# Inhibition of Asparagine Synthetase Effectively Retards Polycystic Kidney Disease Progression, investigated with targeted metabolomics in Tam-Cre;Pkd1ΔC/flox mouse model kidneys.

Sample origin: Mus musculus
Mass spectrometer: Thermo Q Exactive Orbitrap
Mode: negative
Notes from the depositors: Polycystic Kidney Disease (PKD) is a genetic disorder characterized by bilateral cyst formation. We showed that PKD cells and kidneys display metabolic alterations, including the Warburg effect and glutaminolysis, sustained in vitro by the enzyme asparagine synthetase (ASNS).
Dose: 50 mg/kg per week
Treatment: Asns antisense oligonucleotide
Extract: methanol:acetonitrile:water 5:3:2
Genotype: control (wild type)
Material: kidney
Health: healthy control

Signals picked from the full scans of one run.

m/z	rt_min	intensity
253.093	1.93	1.8e5
144.045	1.93	1.8e5
255.066	1.93	1.5e5
295.086	1.93	1.4e5
187.098	1.93	1.0e5
217.854	1.93	1.0e5
371.171	1.93	9.7e4
403.197	1.93	9.2e4
72.800	1.93	3.2e5
239.067	1.93	2.7e5
182.989	1.93	2.6e5
249.150	1.93	2.3e5
432.243	1.93	1.5e5
321.174	1.94	4.2e5
675.382	1.94	3.8e5
526.351	1.94	3.0e5
389.131	1.94	2.2e5
529.305	1.94	1.8e5
597.405	1.94	1.7e5
541.371	1.94	1.3e5
86.025	1.94	9.2e4
73.051	1.94	6.3e4
237.098	1.94	7.9e5
359.187	1.94	7.4e5
571.289	1.94	5.4e5
568.362	1.94	4.5e5
621.495	1.94	3.5e5
209.155	1.94	2.6e5
589.360	1.94	2.4e5
621.304	1.94	1.9e5
161.914	1.94	1.5e5
270.208	1.94	1.2e5
87.045	1.94	1.0e5
459.260	1.94	9.7e4
374.207	1.94	8.5e4
603.376	1.95	6.2e5
243.160	1.95	6.1e5
507.273	1.95	5.6e5
417.228	1.95	3.2e5
323.169	1.95	2.6e5
389.189	1.95	2.4e5
496.268	1.95	1.8e5
379.156	1.95	1.8e5
211.134	1.95	1.2e5
700.475	1.95	8.8e4
159.066	1.95	7.3e4
411.094	1.95	3.2e5
531.273	1.95	3.1e5
287.186	1.95	1.3e5
655.198	1.95	9.8e4
393.229	1.95	6.7e4
597.305	1.96	3.2e5
528.273	1.96	1.5e5
522.284	1.96	1.3e5
407.245	1.96	1.3e5
76.304	1.96	7.1e4
93.001	1.96	6.9e4
597.423	1.96	5.9e5
138.020	1.96	5.7e5
386.237	1.96	3.4e5
462.299	1.96	3.2e5
432.221	1.96	2.8e5
410.237	1.96	2.2e5
399.203	1.96	1.5e5
435.241	1.96	1.4e5
101.061	1.96	8.1e4
611.438	1.97	6.0e5
317.216	1.97	4.5e5
373.203	1.97	3.7e5
329.197	1.97	3.0e5
617.392	1.97	3.0e5
76.304	1.97	2.1e5
713.488	1.97	1.5e5
387.219	1.97	1.4e5
453.286	1.97	1.1e5
401.182	1.97	1.1e5
261.984	1.97	7.7e4
631.407	1.97	3.7e5
689.397	1.97	3.5e5
329.176	1.97	3.3e5
467.301	1.97	1.6e5
635.511	1.97	1.5e5
256.192	1.97	1.4e5
483.273	1.97	1.4e5
187.134	1.97	7.2e4
78.919	1.97	5.5e5
557.288	1.97	3.1e5
425.110	1.97	2.9e5
337.184	1.97	2.7e5
434.258	1.97	2.5e5
272.169	1.97	1.6e5
329.233	1.97	1.5e5
287.151	1.97	1.2e5
81.296	1.97	1.0e5
856.605	1.97	1.0e5
677.361	1.97	1.0e5
463.303	1.97	8.8e4
287.223	1.97	8.6e4
284.103	1.97	7.3e4
202.076	1.97	6.8e4
150.002	1.98	6.8e5
556.268	1.98	3.6e5
362.237	1.98	3.6e5
393.104	1.98	2.2e5
311.187	1.98	1.9e5
415.197	1.98	1.5e5
115.076	1.98	1.2e5
393.171	1.98	1.1e5
332.174	1.98	1.0e5
73.295	1.98	9.8e4
641.090	1.98	9.3e4
509.289	1.98	4.9e5
713.352	1.98	3.4e5
277.145	1.98	2.9e5
323.190	1.98	2.2e5
177.092	1.98	1.8e5
255.160	1.98	1.5e5
119.035	1.98	1.1e5
625.454	1.98	1.0e5
830.592	1.99	6.7e5
485.279	1.99	4.9e5
434.237	1.99	3.4e5
529.305	1.99	2.5e5
313.145	1.99	2.5e5
436.253	1.99	1.7e5
703.413	1.99	1.7e5
349.203	1.99	1.2e5
169.087	1.99	1.2e5
237.150	1.99	8.0e4
258.153	1.99	7.7e4
134.866	1.99	6.4e4
400.216	1.99	6.4e5
485.249	1.99	4.2e5
388.253	1.99	3.0e5
409.236	1.99	2.6e5
747.566	1.99	2.4e5
299.187	1.99	2.1e5
852.573	1.99	1.9e5
445.296	1.99	1.1e5
269.212	1.99	8.7e4
368.219	1.99	7.3e4
800.545	1.99	7.3e4
784.506	1.99	6.7e4
371.208	1.99	6.6e4
789.548	1.99	6.5e4
80.917	2.00	5.4e5
199.134	2.00	4.7e5
854.592	2.00	3.2e5
843.595	2.00	3.2e5
388.216	2.00	3.1e5
869.611	2.00	2.5e5
638.331	2.00	2.3e5
473.249	2.00	2.1e5
653.302	2.00	2.1e5
573.330	2.00	2.0e5
66.591	2.00	1.7e5
403.196	2.00	1.5e5
439.125	2.00	1.2e5
357.192	2.00	1.0e5
480.309	2.00	9.2e4
315.181	2.00	7.6e4
290.197	2.00	7.3e4
850.560	2.00	6.4e5
307.195	2.00	5.1e5
366.222	2.00	4.5e5
351.217	2.00	4.2e5
362.172	2.00	3.8e5
761.581	2.00	3.7e5
395.244	2.00	3.6e5
415.234	2.00	2.7e5
805.580	2.00	2.7e5
439.270	2.00	2.7e5
923.506	2.00	1.7e5
367.231	2.00	1.3e5
604.362	2.00	1.2e5
389.292	2.00	1.2e5
411.242	2.00	1.2e5
643.319	2.00	1.1e5
840.533	2.00	9.1e4
90.731	2.00	7.4e4
241.108	2.00	7.3e4
407.188	2.00	7.0e4
818.592	2.01	7.6e5
561.814	2.01	3.5e5
866.589	2.01	2.8e5
527.323	2.01	1.9e5
481.295	2.01	1.8e5
483.296	2.01	1.6e5
571.349	2.01	1.5e5
878.592	2.01	1.2e5
615.375	2.01	1.0e5
566.383	2.01	9.1e4
426.187	2.01	8.4e4
612.261	2.01	8.3e4
813.541	2.01	7.6e4
445.138	2.01	7.5e4
474.257	2.01	3.8e5
426.232	2.01	2.7e5
729.383	2.01	2.0e5
152.035	2.01	1.7e5
753.383	2.01	1.7e5
389.197	2.02	4.9e5
403.213	2.02	4.6e5
165.056	2.02	4.6e5
257.176	2.02	4.2e5
486.257	2.02	2.3e5
596.393	2.02	1.4e5
343.191	2.02	1.3e5
417.211	2.02	5.9e5
804.577	2.02	5.2e5
417.156	2.02	3.9e5
353.215	2.02	2.5e5
403.140	2.02	2.0e5
333.207	2.02	1.4e5
375.277	2.02	9.8e4
925.521	2.02	8.1e4
209.155	2.02	7.0e4
251.060	2.02	6.8e4
697.357	2.02	1.8e5
232.098	2.02	1.6e5
610.409	2.02	1.3e5
285.171	2.02	1.1e5
678.362	2.02	1.1e5
287.223	2.02	7.0e4
93.398	2.02	6.8e4
99.020	2.02	6.7e4
305.082	2.02	6.4e4
270.207	2.03	7.4e5
475.265	2.03	5.8e5
842.591	2.03	5.6e5
390.268	2.03	3.6e5
851.564	2.03	3.5e5
351.221	2.03	2.0e5
291.160	2.03	1.7e5
482.254	2.03	1.5e5
806.583	2.03	9.1e4
113.061	2.03	6.8e4
865.579	2.03	4.9e5
469.283	2.03	4.4e5
868.607	2.03	4.3e5
828.576	2.03	4.1e5
443.141	2.03	4.1e5
106.041	2.03	3.6e5
513.310	2.03	2.3e5
432.279	2.03	1.8e5
225.150	2.03	1.7e5
511.304	2.03	1.4e5
417.241	2.03	1.4e5
431.228	2.03	8.4e4
345.192	2.03	8.0e4
273.098	2.03	7.4e4
345.228	2.03	6.5e4
622.336	2.04	2.0e5
692.451	2.04	1.2e5
557.336	2.04	8.8e4
99.045	2.04	7.0e4
601.363	2.04	6.7e4
405.228	2.04	6.0e5
391.213	2.04	5.4e5
461.249	2.04	2.8e5
155.108	2.04	2.8e5
416.248	2.04	2.6e5
269.176	2.04	1.1e5
482.756	2.04	8.6e4
782.498	2.05	4.9e5
463.265	2.05	3.9e5
829.580	2.05	2.1e5
375.309	2.05	1.0e5
334.177	2.05	8.7e4
816.533	2.05	7.8e4
333.247	2.05	5.2e5
311.117	2.05	2.0e5
255.079	2.05	1.8e5
365.236	2.05	1.6e5
377.246	2.05	1.5e5
297.047	2.05	1.3e5
277.145	2.05	1.3e5
439.274	2.05	1.1e5
571.312	2.05	1.1e5
295.155	2.05	9.8e4
257.076	2.05	8.1e4
320.162	2.05	7.1e4
413.218	2.05	7.0e4
382.242	2.05	7.0e4
837.547	2.05	6.8e4
419.229	2.05	6.2e4
580.362	2.06	5.3e5
387.286	2.06	4.3e5
489.278	2.06	3.8e5
215.051	2.06	2.7e5
476.272	2.06	1.7e5
387.203	2.06	1.4e5
301.202	2.06	6.7e4
239.165	2.06	3.9e5
229.181	2.06	3.7e5
566.346	2.06	3.2e5
301.166	2.06	9.2e4
792.532	2.06	7.6e4
215.165	2.06	4.1e5
379.234	2.06	2.2e5
892.607	2.06	1.4e5
375.308	2.06	1.3e5
409.263	2.06	1.2e5
437.267	2.06	9.9e4
166.051	2.06	9.6e4
371.084	2.06	7.9e4
327.254	2.06	6.4e4
783.501	2.07	2.5e5
364.249	2.07	1.6e5
434.294	2.07	1.5e5
349.242	2.07	1.5e5
227.202	2.07	1.4e5
792.576	2.07	1.0e5
237.150	2.07	1.6e5
473.403	2.08	2.9e5
193.087	2.08	2.0e5
207.106	2.08	1.8e5
449.312	2.08	1.3e5
358.122	2.08	7.4e4
93.824	2.08	6.5e4
480.309	2.08	5.6e5
530.302	2.08	4.6e5
299.186	2.08	3.6e5
271.192	2.08	3.6e5
286.202	2.08	1.9e5
362.172	2.08	1.7e5
820.598	2.08	1.3e5
226.181	2.08	1.2e5
281.176	2.08	9.4e4
315.218	2.08	9.3e4
638.441	2.08	8.2e4
318.229	2.08	7.3e4
185.155	2.08	6.8e4
373.135	2.08	6.7e4
612.261	2.09	5.8e5
834.529	2.09	4.2e5
585.328	2.09	2.0e5
557.320	2.09	1.6e5
359.262	2.09	1.1e5
97.328	2.09	1.1e5
760.513	2.09	8.4e4
622.334	2.09	8.3e4
481.301	2.09	8.2e4
224.028	2.09	4.9e5
389.292	2.09	2.6e5
341.270	2.09	1.9e5
405.268	2.09	1.7e5
357.228	2.09	1.7e5
285.065	2.09	1.6e5
242.056	2.09	1.4e5
305.176	2.09	1.4e5
742.539	2.09	8.4e4
346.177	2.10	3.5e5
211.127	2.10	2.0e5
112.988	2.10	1.6e5
197.118	2.10	7.4e4
548.263	2.10	7.2e4
418.271	2.10	6.3e4
283.192	2.10	2.9e5
709.449	2.10	1.2e5
245.121	2.10	1.0e5
434.229	2.10	7.2e4
813.542	2.10	6.8e4
193.123	2.11	4.4e5
259.137	2.11	3.6e5
640.292	2.11	3.1e5
163.040	2.11	1.5e5
335.223	2.11	1.5e5
836.542	2.11	1.1e5
68.996	2.11	9.4e4
229.145	2.11	9.3e4
487.256	2.11	8.0e4
385.260	2.11	7.5e4
598.371	2.11	7.5e4
373.223	2.11	7.3e4
395.244	2.11	5.2e5
558.333	2.11	3.0e5
473.218	2.11	2.1e5
808.513	2.11	1.8e5
97.328	2.11	1.2e5
177.092	2.11	1.1e5
560.330	2.11	1.0e5
832.513	2.11	8.2e4
313.165	2.11	8.1e4
295.192	2.11	6.6e4
758.498	2.11	6.3e4
708.446	2.11	2.6e5
508.341	2.11	1.7e5
251.060	2.12	1.9e5
419.283	2.12	1.9e5
106.041	2.12	1.8e5
694.430	2.12	1.4e5
351.188	2.12	7.5e4
261.985	2.12	7.3e4
371.138	2.12	4.6e5
195.139	2.12	2.0e5
315.197	2.12	1.8e5
180.067	2.12	1.3e5
315.181	2.12	9.2e4
287.186	2.12	8.5e4
